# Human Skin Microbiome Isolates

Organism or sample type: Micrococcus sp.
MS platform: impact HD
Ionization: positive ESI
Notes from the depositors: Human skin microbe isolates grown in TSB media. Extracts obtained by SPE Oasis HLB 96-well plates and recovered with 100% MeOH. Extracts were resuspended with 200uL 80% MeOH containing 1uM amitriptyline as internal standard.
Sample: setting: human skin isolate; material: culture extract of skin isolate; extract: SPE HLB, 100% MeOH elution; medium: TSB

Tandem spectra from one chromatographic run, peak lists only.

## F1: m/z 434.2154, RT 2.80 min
(70.030 31) | (84.011 7) | (84.048 19) | (86.063 7) | (110.042 65) | (116.042 7) | (120.053 17) | (129.075 57) | (166.038 17) | (166.063 7) | (169.075 6) | (176.097 15) | (207.130 11) | (217.116 8) | (221.121 10) | (223.137 10) | (226.102 11) | (234.107 7) | (235.103 8) | (244.111 8) | (251.134 18) | (263.124 100) | (264.128 20) | (289.145 7) | (337.141 12) | (351.240 8) | (355.151 14) | (434.216 12)

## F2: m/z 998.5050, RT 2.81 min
(229.084 7) | (240.116 3) | (314.161 9) | (342.175 6) | (369.168 4) | (399.200 3) | (402.229 4) | (466.225 3) | (474.205 7) | (498.270 3) | (521.269 4) | (597.268 10) | (598.274 3) | (630.330 13) | (631.332 6) | (682.357 5) | (684.349 9) | (685.350 3) | (710.357 21) | (711.360 7) | (767.380 5) | (838.454 3) | (866.450 12) | (867.454 5) | (951.430 4) | (981.477 7) | (982.481 3) | (998.504 100)

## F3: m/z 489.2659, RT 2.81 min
(70.030 53) | (84.048 13) | (86.063 20) | (116.042 64) | (120.053 40) | (129.075 32) | (136.050 100) | (143.057 13) | (169.111 24) | (171.054 28) | (183.128 78) | (184.132 14) | (211.125 66) | (217.114 30) | (226.138 15) | (227.084 13) | (229.137 24) | (233.111 98) | (234.114 21) | (244.114 25) | (245.113 95) | (246.116 21) | (261.108 46) | (263.124 26) | (279.120 32) | (341.171 17) | (374.197 14) | (376.178 16)

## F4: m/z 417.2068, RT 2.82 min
(70.030 16) | (86.027 6) | (86.065 8) | (110.042 14) | (116.041 20) | (120.053 32) | (127.059 100) | (128.063 9) | (129.075 9) | (143.094 7) | (155.058 89) | (156.059 12) | (171.054 6) | (173.071 8) | (173.106 3) | (181.041 3) | (185.084 3) | (187.088 3) | (197.109 3) | (199.122 3) | (209.073 3) | (217.065 4) | (217.115 6) | (245.109 4) | (263.124 14) | (264.127 3) | (274.140 4) | (302.139 4)

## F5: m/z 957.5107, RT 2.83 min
(115.058 3) | (183.128 4) | (198.104 2) | (209.073 2) | (217.100 10) | (226.101 18) | (227.104 2) | (314.160 100) | (315.163 16) | (323.161 6) | (406.202 8) | (408.254 4) | (434.198 28) | (435.200 7) | (436.250 10) | (437.253 3) | (524.305 7) | (525.309 2) | (531.253 12) | (532.256 4) | (616.344 9) | (617.347 3) | (644.340 17) | (645.343 7) | (957.511 2)

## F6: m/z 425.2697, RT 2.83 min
(70.030 31) | (72.046 6) | (84.048 3) | (86.064 12) | (98.029 6) | (116.042 29) | (120.052 4) | (126.027 6) | (127.059 4) | (129.076 3) | (130.976 4) | (155.058 9) | (169.111 98) | (170.114 11) | (171.054 3) | (183.128 90) | (184.132 11) | (197.108 48) | (198.112 7) | (211.125 100) | (212.129 15) | (215.120 18) | (217.117 4) | (244.150 4) | (310.200 15) | (311.205 3) | (312.180 8) | (425.268 5)

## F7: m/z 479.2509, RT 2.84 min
(70.030 35) | (86.064 16) | (115.058 34) | (120.053 10) | (127.058 10) | (129.076 9) | (155.058 18) | (171.053 10) | (181.076 72) | (183.129 30) | (195.093 10) | (198.104 24) | (199.089 12) | (209.074 69) | (210.075 10) | (211.127 16) | (215.119 16) | (217.100 100) | (218.104 9) | (226.102 92) | (227.104 17) | (296.147 25) | (314.159 89) | (315.163 18) | (323.160 29) | (406.199 15) | (434.199 28) | (436.248 28)

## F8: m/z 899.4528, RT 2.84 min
(70.029 7) | (86.063 7) | (127.059 8) | (155.058 14) | (171.054 12) | (183.128 22) | (189.067 8) | (211.126 22) | (212.084 58) | (213.089 7) | (226.102 7) | (309.144 18) | (314.160 15) | (316.140 8) | (357.168 7) | (373.200 92) | (374.203 17) | (394.238 11) | (413.197 11) | (422.233 28) | (527.242 12) | (584.302 100) | (585.305 31) | (586.308 7) | (624.298 11) | (737.384 17) | (738.388 7) | (899.449 36)

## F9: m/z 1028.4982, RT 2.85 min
(183.128 10) | (211.125 9) | (212.084 31) | (309.143 12) | (314.160 6) | (316.139 7) | (394.238 10) | (413.197 6) | (414.194 7) | (422.233 26) | (423.237 6) | (479.257 6) | (484.237 6) | (502.248 100) | (503.251 24) | (504.253 4) | (527.244 9) | (566.291 6) | (624.300 11) | (696.323 4) | (713.348 84) | (714.351 30) | (715.353 7) | (737.385 18) | (738.389 9) | (794.407 6) | (881.439 6) | (1028.496 65)

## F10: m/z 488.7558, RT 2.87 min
(70.030 10) | (116.042 17) | (120.053 9) | (129.075 5) | (136.050 20) | (169.111 3) | (183.128 3) | (197.108 3) | (217.115 3) | (226.137 8) | (227.085 12) | (229.138 100) | (230.141 9) | (235.128 14) | (244.113 5) | (245.113 4) | (263.124 2) | (303.163 2) | (326.160 4) | (373.215 3) | (389.210 3)

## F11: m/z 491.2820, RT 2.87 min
(70.030 24) | (84.011 3) | (84.048 4) | (116.042 36) | (120.053 26) | (129.075 14) | (136.050 49) | (137.053 4) | (147.052 5) | (169.111 12) | (183.128 6) | (197.110 6) | (217.115 7) | (226.138 19) | (227.085 20) | (229.138 100) | (230.141 16) | (235.127 16) | (236.130 3) | (244.114 6) | (245.112 8) | (274.142 4) | (292.153 3) | (303.163 3) | (326.161 6) | (355.200 3) | (373.215 6) | (389.212 8)

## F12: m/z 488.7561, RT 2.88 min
(70.030 13) | (116.042 18) | (120.053 18) | (129.076 6) | (136.050 22) | (147.052 2) | (169.111 4) | (183.129 3) | (187.087 2) | (188.050 3) | (197.108 3) | (201.083 4) | (205.077 2) | (217.115 7) | (226.138 7) | (227.086 13) | (229.138 100) | (230.141 8) | (235.127 14) | (244.113 8) | (245.112 86) | (246.116 13) | (247.092 3) | (263.125 3) | (303.164 2) | (326.158 3) | (373.216 3) | (389.209 3)

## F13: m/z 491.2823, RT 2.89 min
(70.030 12) | (84.048 2) | (115.059 2) | (116.042 12) | (120.053 28) | (121.057 3) | (129.075 7) | (136.050 22) | (137.054 2) | (154.050 6) | (159.068 3) | (169.110 5) | (183.129 4) | (188.050 4) | (197.108 3) | (201.084 3) | (217.115 10) | (226.138 8) | (227.086 9) | (229.137 39) | (230.141 7) | (235.127 5) | (244.114 3) | (245.112 100) | (246.117 14) | (326.160 2) | (373.215 2) | (389.210 3)

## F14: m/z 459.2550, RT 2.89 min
(70.030 22) | (71.033 3) | (72.045 3) | (86.064 6) | (98.029 6) | (110.042 4) | (120.053 6) | (126.028 9) | (127.061 2) | (143.058 2) | (155.059 3) | (167.095 4) | (169.111 35) | (170.114 5) | (171.054 4) | (183.128 3) | (195.092 5) | (197.108 17) | (213.104 2) | (245.111 4) | (246.117 2) | (251.122 2) | (263.124 100) | (264.128 21) | (348.180 3) | (360.182 68) | (361.187 16) | (362.187 3)

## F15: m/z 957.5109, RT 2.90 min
(115.058 4) | (155.059 3) | (171.054 3) | (183.128 4) | (189.067 3) | (198.106 3) | (209.073 3) | (217.101 10) | (226.101 19) | (227.104 3) | (314.160 100) | (315.162 16) | (323.161 6) | (357.168 3) | (406.201 7) | (408.254 5) | (434.197 27) | (435.201 6) | (436.249 10) | (437.251 3) | (524.306 7) | (531.255 13) | (532.256 4) | (616.346 11) | (617.344 3) | (644.339 20) | (645.341 7) | (957.505 3)

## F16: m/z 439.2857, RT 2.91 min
(70.030 21) | (84.048 3) | (86.063 10) | (98.029 6) | (120.052 3) | (126.028 9) | (129.076 5) | (167.095 2) | (169.111 7) | (183.128 23) | (184.131 3) | (195.094 5) | (197.109 4) | (211.125 14) | (229.138 100) | (230.141 16) | (263.124 4) | (326.196 61) | (327.200 12)

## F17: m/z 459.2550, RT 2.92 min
(70.030 25) | (72.046 4) | (86.028 4) | (86.064 6) | (98.029 8) | (110.042 6) | (120.053 9) | (126.028 10) | (127.059 7) | (129.075 9) | (136.049 3) | (155.058 6) | (166.064 3) | (167.095 3) | (169.111 38) | (170.113 5) | (171.054 4) | (183.127 6) | (195.093 6) | (197.108 19) | (217.114 4) | (245.114 4) | (251.122 3) | (263.124 100) | (264.127 23) | (348.181 8) | (360.183 59) | (361.185 17)

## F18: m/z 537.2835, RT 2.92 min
(70.030 38) | (86.027 29) | (86.064 30) | (115.058 17) | (116.042 73) | (120.053 25) | (127.060 20) | (129.076 33) | (143.056 28) | (143.092 15) | (155.058 43) | (169.111 30) | (171.054 47) | (183.127 17) | (197.109 22) | (215.122 30) | (217.116 100) | (218.119 20) | (226.138 48) | (227.086 76) | (245.112 41) | (272.146 14) | (302.158 87) | (303.161 16) | (325.176 16) | (326.161 26) | (389.212 22) | (441.228 15)

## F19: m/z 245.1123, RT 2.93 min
(70.030 18) | (91.022 3) | (93.038 2) | (98.029 28) | (103.024 12) | (105.039 3) | (111.998 3) | (120.053 100) | (121.056 6) | (125.044 3) | (126.052 3) | (131.022 3) | (137.045 6) | (148.051 2) | (153.042 15) | (154.050 97) | (155.053 6) | (172.090 15) | (217.115 6) | (245.113 7)

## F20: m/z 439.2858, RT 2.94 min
(70.030 21) | (84.048 3) | (86.064 10) | (98.029 8) | (116.042 5) | (120.052 5) | (126.028 9) | (129.075 13) | (136.050 6) | (167.095 2) | (169.111 5) | (183.128 26) | (184.132 3) | (195.092 5) | (197.108 4) | (211.125 17) | (213.105 2) | (217.115 5) | (226.138 8) | (229.137 100) | (230.140 17) | (263.124 4) | (326.196 61) | (327.200 12) | (389.212 4)

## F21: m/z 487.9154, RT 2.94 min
(70.030 46) | (84.012 12) | (84.048 32) | (115.058 13) | (116.042 100) | (120.053 27) | (129.076 67) | (136.050 32) | (169.111 69) | (181.076 14) | (181.112 12) | (197.108 30) | (209.073 11) | (217.115 25) | (226.138 65) | (227.085 52) | (233.113 12) | (240.117 17) | (245.112 21) | (261.109 15) | (263.124 81) | (264.128 11) | (320.150 15) | (326.161 27) | (371.198 12) | (389.180 18) | (389.210 38) | (428.256 15)

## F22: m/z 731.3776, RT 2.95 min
(70.030 37) | (86.027 28) | (86.063 29) | (115.057 31) | (116.042 58) | (120.053 31) | (127.060 50) | (129.076 76) | (155.058 56) | (169.111 33) | (171.054 63) | (187.087 37) | (189.066 71) | (226.102 29) | (226.137 35) | (227.085 73) | (240.118 33) | (244.113 34) | (245.108 23) | (302.158 47) | (326.160 39) | (341.171 48) | (389.179 42) | (441.228 24) | (633.309 31) | (673.846 27) | (729.374 27) | (731.379 100)

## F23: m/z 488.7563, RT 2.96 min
(70.030 49) | (84.012 11) | (84.048 33) | (86.063 10) | (115.058 11) | (116.042 61) | (120.053 28) | (129.075 62) | (136.050 32) | (166.063 14) | (169.111 46) | (181.075 13) | (195.094 11) | (197.109 26) | (209.072 10) | (213.105 10) | (217.115 17) | (226.138 58) | (227.085 29) | (240.117 14) | (245.112 16) | (261.109 12) | (263.124 100) | (264.127 21) | (320.150 13) | (326.160 29) | (371.201 11) | (389.210 36)

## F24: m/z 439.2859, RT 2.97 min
(70.030 30) | (84.011 3) | (84.048 4) | (86.064 14) | (98.029 9) | (104.022 5) | (116.042 10) | (120.053 13) | (126.027 8) | (129.075 20) | (136.050 9) | (169.111 6) | (183.128 65) | (184.131 8) | (195.093 4) | (199.163 4) | (211.126 33) | (212.130 5) | (217.117 7) | (226.138 15) | (229.138 100) | (230.141 15) | (231.151 5) | (272.119 3) | (326.196 61) | (327.199 13) | (371.200 3) | (389.211 6)

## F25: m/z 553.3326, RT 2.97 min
(70.029 8) | (86.027 3) | (86.063 6) | (110.041 2) | (120.053 5) | (126.027 4) | (127.060 3) | (129.076 4) | (141.077 4) | (143.057 3) | (155.058 4) | (155.094 5) | (167.096 2) | (171.055 3) | (183.092 4) | (183.129 3) | (195.093 4) | (200.120 26) | (201.123 4) | (228.117 6) | (229.138 88) | (230.141 13) | (325.176 3) | (326.196 100) | (327.200 22) | (328.203 2)

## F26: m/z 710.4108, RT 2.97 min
(70.030 14) | (72.046 10) | (86.064 12) | (120.052 9) | (127.059 15) | (129.076 8) | (155.057 34) | (169.111 20) | (171.055 18) | (181.077 10) | (189.067 13) | (197.109 15) | (199.088 20) | (209.073 18) | (215.120 100) | (216.123 11) | (227.086 17) | (272.146 48) | (280.152 36) | (308.150 18) | (326.160 26) | (385.236 23) | (393.242 25) | (421.238 16) | (439.249 22) | (478.262 21) | (496.274 24) | (710.409 48)

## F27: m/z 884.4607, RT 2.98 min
(70.030 15) | (86.028 17) | (120.053 13) | (127.059 22) | (129.075 14) | (143.055 18) | (143.093 15) | (155.058 41) | (171.055 41) | (187.089 15) | (189.067 37) | (226.105 14) | (226.139 15) | (227.085 17) | (229.083 24) | (240.118 15) | (244.112 24) | (342.173 18) | (357.169 18) | (373.163 14) | (516.282 41) | (521.269 14) | (597.272 15) | (682.358 16) | (710.354 42) | (711.363 17) | (882.470 14) | (884.460 100)

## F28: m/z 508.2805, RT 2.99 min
(70.030 32) | (120.053 30) | (129.076 16) | (136.050 91) | (137.053 9) | (147.088 18) | (155.058 42) | (183.128 42) | (217.115 77) | (218.119 13) | (226.138 20) | (233.112 34) | (240.155 13) | (244.150 100) | (245.113 29) | (245.153 15) | (252.119 29) | (261.109 31) | (304.680 12) | (337.213 75) | (338.217 20) | (365.210 49) | (366.211 13) | (408.185 8) | (426.746 11) | (427.247 8) | (484.287 8) | (508.282 9)

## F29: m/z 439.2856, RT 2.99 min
(70.030 21) | (86.064 12) | (98.029 4) | (116.042 17) | (126.027 4) | (129.075 3) | (183.128 100) | (184.131 13) | (211.125 79) | (212.129 13) | (226.138 3) | (229.138 44) | (230.141 6) | (324.217 8) | (326.196 14) | (327.199 3) | (439.285 4)

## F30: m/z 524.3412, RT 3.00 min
(70.030 38) | (86.063 14) | (110.042 9) | (116.042 33) | (120.053 31) | (127.060 11) | (129.075 13) | (136.050 47) | (155.057 20) | (169.111 100) | (170.115 15) | (171.054 13) | (183.128 10) | (185.144 19) | (197.109 54) | (198.111 12) | (211.126 12) | (213.140 23) | (215.122 13) | (217.115 46) | (233.111 40) | (245.112 27) | (261.109 34) | (263.125 22) | (310.202 15) | (312.180 12) | (360.181 8) | (408.182 9)

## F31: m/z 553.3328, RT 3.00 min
(70.030 12) | (86.027 4) | (86.064 8) | (110.042 4) | (115.058 4) | (116.043 3) | (120.053 6) | (126.028 4) | (129.075 7) | (141.077 4) | (143.056 5) | (155.058 6) | (155.093 4) | (171.054 6) | (183.092 5) | (183.129 5) | (189.067 4) | (195.092 6) | (200.120 21) | (201.106 4) | (211.126 4) | (228.116 5) | (229.137 90) | (230.141 11) | (263.127 3) | (325.177 4) | (326.197 100) | (327.200 19)

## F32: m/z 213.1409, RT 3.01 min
(70.029 13) | (72.010 16) | (72.046 45) | (81.035 3) | (84.049 17) | (86.064 30) | (98.028 16) | (98.065 6) | (100.045 9) | (110.044 4) | (113.006 13) | (114.013 6) | (114.063 28) | (130.038 4) | (130.977 6) | (132.931 5) | (137.046 3) | (138.102 18) | (140.118 100) | (141.121 5) | (153.045 5) | (154.048 23) | (168.116 23) | (183.129 9) | (185.144 7) | (187.101 4) | (211.125 12) | (213.142 6)

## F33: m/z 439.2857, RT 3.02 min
(70.030 23) | (86.064 15) | (98.029 5) | (116.042 18) | (126.027 4) | (183.128 100) | (184.131 14) | (211.125 72) | (212.128 11) | (229.137 31) | (230.141 5) | (324.217 8) | (326.197 11) | (327.200 3) | (439.285 3)

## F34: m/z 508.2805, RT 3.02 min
(70.030 28) | (86.064 11) | (120.053 30) | (129.075 19) | (136.050 90) | (137.053 10) | (155.057 39) | (171.055 11) | (183.128 35) | (217.115 68) | (218.119 11) | (226.138 23) | (229.137 100) | (230.140 17) | (233.111 26) | (240.155 11) | (244.150 71) | (245.112 26) | (245.152 12) | (249.144 10) | (252.119 20) | (261.109 24) | (304.680 12) | (337.213 56) | (338.216 16) | (365.210 41) | (366.212 10) | (484.286 10)

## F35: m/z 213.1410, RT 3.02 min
(70.030 30) | (72.010 14) | (72.046 40) | (81.036 6) | (84.047 13) | (86.063 20) | (98.029 24) | (98.066 5) | (110.033 7) | (113.004 10) | (114.012 5) | (114.063 39) | (126.049 5) | (132.932 5) | (138.102 38) | (140.118 100) | (141.119 7) | (148.985 4) | (150.943 5) | (153.041 9) | (154.049 33) | (167.133 5) | (168.115 18) | (183.129 9) | (185.142 16) | (187.102 4) | (211.125 20) | (213.140 7)

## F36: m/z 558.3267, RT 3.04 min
(70.030 12) | (72.045 2) | (98.028 2) | (120.052 2) | (126.027 4) | (129.076 2) | (155.057 2) | (166.063 3) | (167.095 3) | (171.055 2) | (171.127 9) | (195.093 6) | (199.124 4) | (229.138 3) | (263.124 100) | (264.128 19) | (265.129 2) | (327.198 2) | (360.182 91) | (361.186 25) | (362.188 4)

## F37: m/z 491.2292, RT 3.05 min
(70.030 45) | (84.048 19) | (104.023 52) | (110.043 12) | (116.042 65) | (120.053 88) | (127.061 13) | (129.076 25) | (136.050 25) | (155.058 17) | (169.110 16) | (173.089 13) | (181.075 24) | (183.128 13) | (201.086 43) | (217.115 100) | (218.118 23) | (226.137 18) | (229.083 33) | (229.138 31) | (245.112 57) | (263.124 45) | (264.128 14) | (328.155 18) | (358.148 11) | (360.183 17) | (376.160 63) | (377.163 15)

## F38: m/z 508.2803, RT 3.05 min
(70.030 45) | (84.048 24) | (86.027 21) | (86.063 49) | (116.042 33) | (120.052 56) | (127.059 39) | (129.076 48) | (136.050 100) | (143.056 25) | (143.093 22) | (155.057 78) | (171.054 47) | (175.098 22) | (183.128 54) | (211.126 24) | (217.114 85) | (226.137 39) | (229.138 71) | (233.112 32) | (244.149 90) | (245.110 30) | (252.119 31) | (253.117 21) | (261.109 32) | (302.157 24) | (337.213 70) | (365.209 33)

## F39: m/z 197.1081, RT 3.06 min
(70.030 28) | (72.048 5) | (98.030 47) | (98.946 7) | (100.044 11) | (101.995 5) | (116.958 10) | (121.006 5) | (124.085 24) | (125.089 6) | (130.037 29) | (130.976 8) | (132.053 7) | (132.930 13) | (137.043 5) | (141.113 14) | (148.988 5) | (150.945 11) | (152.083 5) | (153.041 19) | (154.050 100) | (158.995 4) | (169.111 30) | (195.096 7) | (197.108 26)

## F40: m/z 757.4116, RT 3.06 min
(70.030 14) | (86.028 14) | (86.064 15) | (115.058 10) | (120.052 10) | (127.059 12) | (129.076 11) | (136.050 8) | (143.056 13) | (143.092 9) | (155.058 21) | (171.054 41) | (187.051 17) | (189.067 14) | (226.100 10) | (227.087 9) | (255.118 11) | (263.122 11) | (286.125 12) | (301.174 11) | (302.159 100) | (303.161 21) | (315.136 10) | (343.152 17) | (357.168 9) | (428.244 18) | (456.242 15) | (754.374 9)

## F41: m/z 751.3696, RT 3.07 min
(70.030 15) | (120.052 7) | (136.050 24) | (166.063 31) | (169.111 31) | (181.076 9) | (197.109 37) | (209.073 16) | (227.085 7) | (233.112 41) | (261.108 59) | (262.111 10) | (263.125 91) | (264.127 13) | (326.160 68) | (327.164 12) | (342.172 13) | (360.182 32) | (361.186 8) | (374.163 12) | (392.173 13) | (461.235 21) | (462.239 6) | (489.231 100) | (490.233 33) | (491.237 6) | (588.300 10) | (751.368 72)

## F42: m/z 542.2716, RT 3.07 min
(70.030 25) | (84.048 13) | (102.024 5) | (115.058 5) | (120.053 13) | (129.075 21) | (136.050 16) | (155.058 4) | (166.063 10) | (169.111 35) | (181.076 7) | (181.113 4) | (195.093 6) | (197.108 17) | (209.073 8) | (217.115 12) | (226.137 19) | (240.118 7) | (245.112 8) | (261.109 5) | (263.124 100) | (264.128 19) | (326.160 11) | (341.172 10) | (389.210 5) | (405.173 13) | (510.249 7) | (519.258 7)

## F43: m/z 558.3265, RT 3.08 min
(70.030 13) | (98.030 2) | (120.053 4) | (126.027 7) | (129.075 3) | (136.050 6) | (155.057 4) | (166.064 3) | (167.095 3) | (169.111 2) | (171.055 2) | (171.127 8) | (183.128 7) | (195.094 5) | (199.125 5) | (211.126 4) | (217.115 4) | (229.137 3) | (230.140 2) | (244.149 3) | (263.124 100) | (264.128 19) | (337.213 4) | (360.182 92) | (361.185 26) | (362.188 3)

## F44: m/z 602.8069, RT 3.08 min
(70.030 31) | (86.063 16) | (102.025 15) | (104.023 21) | (116.042 100) | (120.052 43) | (127.059 15) | (129.075 34) | (136.050 33) | (155.057 25) | (159.089 18) | (169.111 26) | (171.053 25) | (181.077 21) | (183.129 19) | (187.087 16) | (197.109 15) | (201.086 22) | (217.115 48) | (226.139 53) | (227.085 90) | (228.089 17) | (229.083 19) | (245.113 34) | (263.124 43) | (326.160 16) | (376.161 31) | (389.212 23)

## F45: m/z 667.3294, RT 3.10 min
(70.030 18) | (116.042 90) | (129.076 10) | (167.059 28) | (169.111 10) | (185.071 52) | (197.108 9) | (217.115 81) | (218.118 13) | (226.138 56) | (227.085 100) | (228.089 15) | (233.078 71) | (234.082 9) | (245.111 43) | (261.075 26) | (326.161 24) | (389.211 20) | (441.229 19) | (470.270 9) | (479.750 16) | (480.252 13) | (489.231 8) | (537.283 27) | (537.785 18) | (585.340 13) | (633.339 22) | (634.342 9)

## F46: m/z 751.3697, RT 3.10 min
(70.030 12) | (120.053 8) | (136.049 19) | (166.063 30) | (169.111 32) | (171.055 9) | (181.076 8) | (197.109 31) | (209.074 19) | (227.085 6) | (233.112 38) | (261.108 56) | (262.112 11) | (263.125 87) | (264.127 16) | (326.161 61) | (327.163 13) | (342.172 12) | (360.182 33) | (361.185 7) | (374.163 12) | (392.173 11) | (461.234 19) | (462.237 7) | (489.230 100) | (490.234 33) | (588.302 12) | (751.369 68)

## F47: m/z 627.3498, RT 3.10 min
(70.029 20) | (120.053 27) | (127.059 18) | (155.058 100) | (183.128 64) | (211.126 26) | (217.115 35) | (229.138 15) | (240.155 29) | (245.112 24) | (252.119 29) | (268.152 32) | (284.126 9) | (302.138 21) | (337.213 77) | (338.216 21) | (365.209 63) | (366.213 18) | (371.200 10) | (383.220 13) | (399.194 12) | (480.277 27) | (484.287 61) | (485.290 25) | (512.283 52) | (513.286 20) | (624.033 36) | (627.350 86)

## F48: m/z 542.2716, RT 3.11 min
(70.030 24) | (84.048 15) | (86.027 8) | (86.063 8) | (110.041 10) | (115.058 7) | (120.052 18) | (129.075 23) | (136.049 19) | (166.064 10) | (169.111 38) | (171.054 9) | (181.076 9) | (197.108 14) | (200.120 8) | (215.121 9) | (217.116 11) | (226.139 19) | (227.086 9) | (240.118 7) | (245.112 9) | (261.108 8) | (263.125 100) | (264.127 16) | (326.160 12) | (341.171 9) | (405.174 12) | (519.758 7)

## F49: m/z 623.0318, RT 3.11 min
(70.030 5) | (120.052 5) | (155.058 15) | (183.128 13) | (211.126 6) | (217.115 12) | (245.112 8) | (252.118 6) | (268.151 5) | (289.930 7) | (331.943 13) | (337.213 17) | (351.950 9) | (365.209 14) | (393.963 21) | (413.970 14) | (415.966 13) | (455.982 19) | (457.978 7) | (475.989 23) | (477.985 37) | (480.277 5) | (484.288 14) | (512.282 9) | (540.003 100) | (541.006 9) | (558.014 32) | (623.032 90)

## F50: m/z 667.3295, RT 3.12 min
(70.029 24) | (102.024 11) | (116.042 91) | (120.052 11) | (129.075 13) | (136.050 10) | (167.059 29) | (169.112 15) | (185.071 50) | (197.109 14) | (217.115 76) | (218.119 14) | (226.138 61) | (227.085 100) | (228.088 14) | (233.078 65) | (245.111 40) | (261.076 28) | (326.159 24) | (389.211 20) | (441.228 17) | (479.751 16) | (489.230 10) | (537.283 21) | (537.784 16) | (585.338 12) | (633.341 18) | (634.345 9)

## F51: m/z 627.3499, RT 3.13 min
(70.030 20) | (116.042 14) | (120.052 29) | (127.059 21) | (155.058 100) | (156.061 12) | (183.128 68) | (211.125 36) | (217.115 42) | (229.138 14) | (240.154 23) | (245.113 32) | (252.119 31) | (268.152 31) | (302.139 27) | (337.214 94) | (338.216 24) | (365.210 75) | (366.213 20) | (383.221 16) | (399.194 17) | (480.278 29) | (484.288 73) | (485.290 26) | (512.283 57) | (513.286 20) | (624.034 44) | (627.350 93)
